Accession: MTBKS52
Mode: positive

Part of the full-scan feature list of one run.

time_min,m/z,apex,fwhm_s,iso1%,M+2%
0.70,110.001,1.0e3,3,-,-
0.70,223.995,5.5e2,4,-,-
0.70,182.969,5.0e2,4,-,-
0.70,111.012,3.6e2,4,-,-
0.70,112.010,3.3e2,5,-,-
0.70,639.897,2.9e2,3,-,-
0.70,638.901,2.9e2,3,-,-
0.70,669.848,2.8e2,3,69,-
0.70,642.884,2.7e2,3,-,-
0.70,382.937,2.4e2,5,-,-
0.70,184.970,1.9e2,4,-,-
0.70,268.956,1.7e2,3,-,-
0.70,415.887,1.5e2,3,-,-
0.70,270.956,1.2e2,4,-,-
0.71,182.966,4.7e2,4,-,-
0.71,200.979,4.2e2,4,-,-
0.71,640.896,3.7e2,4,-,-
0.71,254.950,3.2e2,4,-,-
0.71,641.888,2.8e2,3,-,-
0.71,128.024,2.1e2,4,-,-
0.71,224.998,2.1e2,4,-,-
0.71,384.937,1.8e2,4,-,-
0.71,151.042,1.7e2,4,-,-
0.71,202.979,1.6e2,4,-,-
0.71,231.933,1.5e2,4,-,-
0.71,383.936,1.4e2,3,-,-
0.71,201.981,1.3e2,4,-,-
0.72,213.922,3.8e2,4,-,-
0.72,225.996,2.2e2,4,-,-
0.72,114.992,1.9e2,5,-,-
0.72,112.970,1.3e2,4,-,-
0.72,201.984,1.3e2,3,-,-
0.72,673.840,1.3e2,3,62,-
0.73,140.966,3.8e2,4,-,-
0.73,444.850,1.4e2,4,-,-
0.77,442.807,4.9e2,3,-,-
0.77,694.692,2.2e2,4,-,-
0.77,778.662,1.8e2,3,-,-
0.78,542.739,1.2e3,3,-,-
0.78,274.882,6.3e2,3,-,-
0.78,528.766,3.1e2,2,-,-
0.78,190.920,2.1e2,2,-,-
0.78,444.807,2.0e2,3,-,-
0.78,626.712,1.8e2,3,-,-
0.79,544.740,6.7e2,3,-,-
0.79,460.778,4.8e2,3,-,-
0.79,718.628,2.1e2,2,-,-
0.79,878.596,1.5e2,4,-,-
0.79,610.734,1.5e2,3,-,-
0.79,952.551,1.3e2,3,-,-
0.79,780.655,1.1e2,2,-,-
0.79,290.850,4.3e3,3,-,-
0.79,122.926,1.4e3,4,-,-
0.79,292.853,1.4e3,3,-,-
0.79,458.776,1.1e3,2,-,-
0.79,208.892,7.5e2,3,-,-
0.79,124.928,3.0e2,3,-,-
0.79,464.737,2.5e2,2,-,-
0.82,185.039,1.2e3,2,-,-
0.84,147.081,5.7e2,4,-,-
0.84,184.080,2.4e2,3,-,-
0.84,186.027,1.5e2,3,-,-
0.84,258.119,1.3e2,4,-,-
0.85,130.050,6.4e2,3,-,-
0.85,174.898,2.3e2,6,-,-
0.85,148.063,8.1e2,3,12,-
0.85,104.071,2.7e2,2,-,-
0.85,102.056,1.6e2,3,-,-
0.86,215.026,2.1e2,4,-,-
0.87,219.033,2.3e2,4,-,-
0.89,455.124,1.2e3,3,-,-
0.90,138.058,3.8e2,2,-,-
0.92,263.023,6.1e2,8,-,-
0.92,116.072,3.9e2,2,-,-
0.93,148.068,2.8e2,5,-,-
0.94,543.140,1.3e3,2,20,-
0.94,325.118,7.7e2,2,-,-
0.94,343.132,4.6e2,2,-,-
0.94,127.042,3.4e2,3,-,-
0.94,145.055,2.3e2,3,-,-
0.94,505.188,2.2e2,3,-,-
0.94,163.068,1.4e2,3,-,-
0.94,289.101,1.4e2,2,-,-
0.94,489.203,1.3e2,4,-,-
0.95,276.126,3.3e2,4,-,-
0.95,1065.333,2.2e2,3,-,-
0.95,123.059,1.6e2,2,-,-
0.95,523.194,1.5e2,3,-,-
0.95,712.212,1.2e2,3,-,-
0.96,383.088,7.4e2,5,-,-
0.96,365.113,6.7e2,5,-,-
0.96,723.216,5.0e2,4,27,15
0.96,738.172,2.0e2,4,-,-
0.96,514.138,1.2e2,3,-,-
0.96,541.150,1.1e2,3,-,-
1.12,277.982,1.5e2,7,-,-
1.34,242.997,1.2e2,4,-,-
1.42,150.066,1.3e2,6,-,-
1.47,242.997,2.2e2,3,-,-
1.48,169.017,2.9e2,5,-,-
1.49,337.097,4.8e2,3,29,-
1.49,157.020,1.2e2,3,-,-
1.50,393.990,4.7e2,3,-,-
1.50,139.006,3.7e2,4,-,-
1.50,129.021,3.6e2,4,-,-
1.50,437.983,3.5e2,4,-,-
1.50,438.993,3.1e2,3,-,-
1.50,111.012,1.2e2,3,-,-
1.81,322.095,1.5e2,4,-,-
1.83,113.037,3.8e2,3,-,-
1.83,245.081,1.1e2,2,-,-
1.87,182.085,6.2e2,3,-,-
1.87,165.058,4.6e2,2,-,-
1.87,613.173,2.9e2,3,17,-
1.87,136.080,2.5e2,3,-,-
1.88,307.088,3.6e2,3,25,-
1.95,132.106,3.0e2,3,-,-
1.98,136.064,6.7e2,4,13,-
1.98,269.115,6.2e2,4,-,-
2.04,132.103,5.1e2,3,-,-
2.05,152.063,1.6e2,2,-,-
2.55,120.081,6.3e2,3,-,-
2.92,474.183,3.5e2,4,-,-
2.93,319.145,1.4e2,3,-,-
3.13,448.202,4.4e2,3,-,-
3.19,188.075,5.1e2,3,17,-
3.19,205.104,1.9e2,4,-,-
3.26,561.250,1.6e2,3,-,-
3.38,464.188,1.2e2,3,-,-
3.60,581.153,5.3e3,3,-,-
3.60,582.163,1.6e3,3,26,-
3.60,580.149,1.3e2,3,-,-
3.71,581.159,7.2e2,3,-,-
3.72,582.172,2.0e2,5,-,-
3.77,595.167,1.2e2,4,-,-
3.79,1214.235,1.2e2,4,-,-
3.80,582.163,3.2e3,6,24,-
3.80,580.152,3.1e2,6,-,-
3.80,563.144,2.4e2,5,-,-
3.80,613.153,2.2e2,6,-,-
3.80,579.143,1.8e2,4,-,-
3.80,1742.392,1.2e2,3,-,-
3.81,1161.318,2.0e2,3,-,-
3.81,603.140,1.3e2,8,-,-
3.88,565.155,5.5e3,3,-,-
3.88,566.167,1.8e3,3,24,-
3.92,633.157,1.1e2,3,-,-
3.92,612.174,3.1e3,3,25,6
3.92,449.115,3.3e2,3,-,-
3.92,610.166,2.7e2,3,-,-
3.92,664.086,2.0e2,4,-,-
3.92,1274.253,1.1e2,3,83,-
3.93,643.160,1.7e2,3,-,-
3.93,665.088,1.6e2,5,-,-
3.93,609.159,1.1e2,4,-,-
3.97,727.220,1.3e2,2,-,-
4.04,245.192,1.1e2,2,-,-
4.06,566.164,3.9e3,5,23,5
4.06,547.150,5.0e2,4,-,-
4.06,587.147,1.6e2,4,-,-
4.06,1130.333,1.3e2,3,-,-
4.08,340.081,4.0e2,3,-,-
4.08,727.230,1.1e2,3,-,-
4.09,956.148,1.1e2,5,-,-
4.12,449.108,2.3e3,3,-,-
4.12,450.118,5.9e2,3,-,-
4.14,773.210,8.8e2,3,38,10
4.15,587.144,1.3e2,5,-,-
4.16,565.152,6.2e3,3,-,-
4.21,596.176,2.6e2,4,-,-
4.24,236.191,3.4e2,4,-,-
4.29,596.179,3.1e3,3,26,6
4.29,433.120,4.0e2,4,-,-
4.29,648.090,2.8e2,4,58,-
4.29,617.154,1.9e2,4,-,-
4.29,1243.254,1.5e2,4,-,-
4.32,480.229,4.6e2,3,-,-
4.35,579.179,2.6e2,3,-,-
4.35,815.242,2.4e2,2,-,-
4.38,179.075,1.5e2,3,-,-
4.39,757.213,1.3e3,3,40,11
4.39,565.167,1.9e2,3,-,-
4.41,482.245,3.1e2,4,-,-
4.41,787.225,4.2e3,4,37,11
4.42,626.191,3.3e3,3,25,-
4.42,463.129,2.3e2,3,-,-
4.42,679.105,1.6e2,3,-,-
4.42,647.175,1.4e2,4,-,-
4.43,678.104,2.1e2,3,-,-
4.43,463.134,1.7e2,5,-,-
4.45,535.151,7.9e2,4,-,-
4.45,480.229,4.1e2,3,-,-
4.45,536.162,2.0e2,3,-,-
4.48,482.248,2.1e2,3,-,-
4.52,653.148,2.7e2,3,-,-
4.52,609.155,1.6e2,3,-,-
4.52,682.158,1.3e2,3,-,-
4.53,683.156,2.1e3,4,31,9
4.53,715.149,1.6e2,4,-,-
4.55,433.120,4.6e2,3,22,-
4.57,757.212,1.1e3,3,39,-
4.59,787.225,9.6e2,3,-,-
4.59,579.180,2.2e2,4,-,-
4.61,581.163,1.8e2,3,-,-
4.63,347.173,2.0e2,4,-,-
4.63,639.165,8.4e2,3,27,8
4.65,669.177,2.9e3,3,30,9
4.72,463.132,5.8e2,3,-,-
4.73,449.112,1.4e3,4,23,5
4.85,801.237,8.5e3,3,34,10
4.86,741.217,1.0e3,4,37,-
4.86,825.151,1.1e2,3,-,-
4.88,771.226,8.3e3,3,35,9
4.88,793.202,1.5e2,6,-,-
4.90,655.196,2.7e2,3,32,-
5.04,639.202,7.3e2,3,31,7
5.07,609.194,2.9e2,4,34,-
5.09,577.167,4.0e2,3,-,-
5.10,577.158,4.2e2,5,-,-
5.12,625.186,2.8e2,4,-,-
5.12,595.174,1.4e2,3,-,-
5.14,317.037,1.1e2,5,-,-
5.15,801.239,1.3e2,3,-,-
5.17,771.236,2.0e2,4,-,-
5.17,158.970,1.2e2,4,-,-
5.20,433.120,1.9e2,3,26,-
5.26,859.210,8.5e2,4,42,13
5.29,493.126,4.7e3,3,-,-
5.29,494.140,1.4e3,3,-,-
5.29,985.285,7.0e2,3,54,-
5.29,829.202,1.6e2,5,-,-
5.29,1038.191,1.3e2,3,-,-
5.30,495.150,3.7e2,4,-,-
5.30,214.186,2.5e2,4,-,-
5.30,492.133,1.3e2,5,-,-
5.32,464.138,2.6e2,3,-,-
5.33,463.129,1.1e3,4,-,-
5.34,845.226,2.8e2,4,-,-
5.52,493.141,2.2e2,5,-,-
5.54,689.221,4.9e2,4,35,-
5.64,659.209,1.9e2,5,-,-
5.72,158.966,1.4e2,5,-,-
5.72,689.219,5.4e2,4,35,15
6.96,158.967,1.7e2,167,-,-
7.09,331.089,3.7e2,6,21,-
7.12,527.165,1.9e2,6,-,-
7.16,293.219,3.4e2,7,-,-
7.16,364.140,1.7e2,4,-,-
7.18,275.205,6.0e2,6,21,-
7.18,351.220,5.4e2,6,23,-
7.18,710.383,2.1e2,6,67,-
7.18,195.144,1.5e2,5,19,-
7.29,527.157,1.1e2,7,-,-
7.30,527.163,1.3e2,4,-,-
7.53,158.967,1.5e2,16,-,-
7.59,354.242,1.3e2,4,-,-
7.59,277.225,2.4e2,5,-,-
7.59,307.096,1.2e2,3,-,-
7.60,714.419,2.3e2,5,66,-
7.61,353.236,5.6e2,6,-,-
7.61,195.144,2.3e2,7,-,-
7.62,295.235,3.2e2,6,-,-
7.71,179.149,1.6e2,7,20,-
7.71,161.138,1.4e2,6,-,-
7.75,158.968,1.5e2,16,-,-
7.83,111.021,1.1e2,74,-,-
7.92,549.315,1.2e2,8,-,-
8.35,158.968,1.7e2,96,-,-
9.09,387.186,6.9e2,9,23,-
9.09,432.243,1.3e2,5,-,-
9.10,409.172,2.5e2,10,-,-
9.10,418.234,2.3e2,6,-,-
9.47,158.968,1.5e2,72,-,-
10.27,659.378,1.2e2,11,-,-
10.27,730.307,1.3e2,6,50,-
10.28,699.373,3.3e2,12,34,-
10.28,353.279,2.9e2,13,-,-
10.28,694.417,2.1e2,8,34,-
10.38,694.413,1.6e2,5,-,-
10.38,476.281,1.2e2,6,-,-
10.39,476.289,1.1e2,5,-,-
10.43,518.334,4.8e2,12,-,-
10.49,519.336,1.4e2,9,-,-
10.55,699.371,3.5e2,13,36,-
10.55,353.278,3.1e2,13,-,-
10.55,730.305,1.4e2,12,58,-
10.56,694.410,2.0e2,5,-,-
10.57,694.416,1.9e2,8,-,-
10.66,694.419,1.5e2,2,-,-
10.68,519.332,1.1e2,12,-,-
10.96,277.225,2.8e2,9,-,-
11.17,478.304,2.6e2,13,-,-
11.18,478.299,2.5e2,6,-,-
11.21,520.348,8.2e2,14,31,-
11.26,333.250,1.6e2,12,-,-
11.31,353.276,1.1e2,7,-,-
11.43,478.301,3.4e2,12,-,-
11.45,579.293,1.7e2,11,-,-
11.47,520.348,7.1e2,14,29,-
11.48,522.310,1.6e2,3,-,-
11.57,353.278,1.5e2,23,-,-
11.65,335.269,1.4e2,5,-,-
11.68,335.265,1.6e2,8,-,-
12.00,401.299,1.6e2,4,-,-
12.02,357.265,1.7e2,13,-,-
12.08,401.295,1.6e2,6,-,-
12.15,496.345,2.7e2,6,-,-
13.25,337.280,1.2e2,9,-,-
13.49,139.990,1.1e2,14,-,-
13.56,139.994,1.2e2,14,-,-
13.79,139.992,1.1e2,15,-,-
14.09,139.992,1.1e2,10,-,-
14.10,311.264,3.1e2,20,-,-
14.16,505.258,1.7e2,12,-,-
14.21,505.262,1.8e2,12,-,-
14.36,139.993,1.2e2,21,-,-
14.85,184.992,1.1e2,12,-,-
14.93,184.989,1.2e2,4,-,-
14.97,184.994,1.3e2,5,-,-
14.97,182.968,1.2e2,8,-,-
15.09,141.001,1.2e2,7,-,-
15.09,113.018,1.1e2,41,-,-
15.10,112.017,5.2e2,53,-,-
15.10,112.521,1.1e2,19,-,-
15.12,143.966,1.3e2,17,-,-
15.12,522.516,1.2e2,13,-,-
15.14,139.992,2.6e2,27,-,-
15.14,140.996,1.3e2,15,-,-
15.14,524.526,1.2e2,13,-,-
15.16,141.984,1.4e2,4,-,-
15.16,182.971,1.3e2,7,-,-
15.20,100.509,2.5e2,43,-,-
15.20,510.506,1.1e2,9,-,-
15.22,111.017,1.0e3,59,-,-
15.22,184.992,1.6e2,47,-,-
15.23,578.575,1.1e2,5,-,-
15.24,111.523,1.8e2,30,-,-
15.24,562.542,1.1e2,9,-,-
15.25,182.971,1.3e2,6,-,-
15.30,578.569,1.2e2,5,-,-
15.31,143.967,1.6e2,20,-,-
15.31,550.540,1.5e2,13,-,-
15.32,578.581,1.2e2,3,-,-
15.33,550.531,1.4e2,3,-,-
15.34,524.520,1.2e2,5,-,-
15.35,140.999,1.1e2,10,-,-
15.35,540.550,1.1e2,6,-,-
15.36,566.571,1.4e2,6,-,-
15.37,141.984,1.5e2,8,-,-
15.40,590.574,1.3e2,15,-,-
15.40,141.986,1.2e2,15,-,-
15.42,538.541,1.5e2,10,-,-
15.42,588.550,1.1e2,5,-,-
15.46,576.559,1.4e2,17,-,-
15.47,510.508,1.2e2,9,-,-
15.47,534.508,1.2e2,30,47,-
15.48,522.510,1.3e2,17,-,-
15.49,526.537,1.1e2,17,-,-
15.50,550.540,1.6e2,6,-,-
15.50,580.583,1.3e2,8,-,-
15.50,634.634,1.1e2,4,46,-
15.51,562.535,1.4e2,4,-,-
15.52,552.553,1.8e2,25,-,-
15.53,548.526,1.3e2,14,-,-
15.55,588.562,1.1e2,12,-,-
15.56,536.526,1.6e2,50,-,-
15.58,554.566,1.4e2,16,-,-
15.59,622.636,1.2e2,7,-,-
15.60,592.589,1.6e2,24,-,-
15.61,618.609,1.2e2,3,-,-
15.61,522.503,1.1e2,5,-,-
15.62,524.524,1.4e2,19,-,-
15.63,568.590,1.5e2,15,47,-
15.63,588.558,1.3e2,5,-,-
15.63,526.542,1.2e2,9,-,-
15.64,538.538,1.8e2,17,-,-
15.64,550.534,1.7e2,4,-,-
15.64,602.574,1.2e2,4,-,-
15.64,562.543,1.6e2,34,-,-
15.64,540.554,1.5e2,9,-,-
15.64,574.540,1.1e2,17,-,-
15.65,522.510,1.2e2,23,-,-
15.65,636.657,1.1e2,9,-,-
15.66,548.531,1.3e2,5,-,-
15.67,338.348,3.3e2,10,25,-
15.67,407.335,1.6e2,5,-,-
15.67,510.512,1.2e2,8,-,-
15.68,406.335,5.5e2,10,27,-
15.68,604.588,1.4e2,26,50,-
15.69,596.618,1.2e2,4,-,-
15.70,590.568,1.6e2,10,-,-
15.70,620.624,1.4e2,8,59,-
15.70,588.563,1.1e2,8,56,-
15.71,524.513,1.5e2,5,-,-
15.71,650.660,1.2e2,17,-,-
15.72,552.555,2.0e2,28,-,-
15.72,564.557,1.9e2,36,-,-
15.72,540.548,1.3e2,13,-,-
15.73,550.542,1.8e2,27,-,-
15.73,622.637,1.4e2,3,-,-
